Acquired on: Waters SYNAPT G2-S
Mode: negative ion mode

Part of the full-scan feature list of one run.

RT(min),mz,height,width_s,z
5.21,481.141,3.3e2,6,-
5.21,323.080,3.1e2,4,-
5.21,486.182,2.9e2,16,-
5.21,411.206,2.7e2,10,-
5.23,452.197,3.9e3,5,1
5.23,483.179,1.9e3,5,1
5.23,199.098,1.5e3,8,-
5.23,503.122,1.5e3,6,1
5.23,188.986,4.6e2,14,-
5.23,572.147,3.9e2,5,-
5.23,243.160,3.6e2,5,-
5.23,357.156,3.1e2,6,-
5.24,365.017,7.6e2,27,1
5.24,284.064,7.5e2,26,1
5.24,212.047,4.2e2,20,-
5.24,196.098,4.0e2,6,-
5.24,271.166,3.9e2,6,-
5.24,440.172,3.7e2,5,-
5.24,157.087,3.3e2,5,-
5.26,391.198,1.3e3,6,1
5.26,443.193,5.4e2,8,-
5.26,320.155,5.4e2,6,-
5.26,200.129,5.4e2,4,-
5.28,475.088,7.8e2,7,-
5.28,171.102,4.4e2,19,-
5.28,411.172,2.7e2,7,-
5.28,389.183,2.7e2,7,-
5.30,284.151,3.5e3,5,-
5.30,211.043,2.8e3,22,-
5.30,364.022,1.8e3,31,-
5.30,355.141,1.7e3,6,-
5.30,334.134,7.9e2,6,-
5.30,254.857,6.8e2,26,-
5.30,260.874,5.7e2,31,-
5.30,278.140,3.8e2,6,-
5.30,218.905,3.6e2,8,-
5.30,145.931,3.4e2,19,-
5.30,404.103,3.2e2,6,-
5.30,399.168,3.0e2,10,-
5.31,373.188,9.0e2,7,-
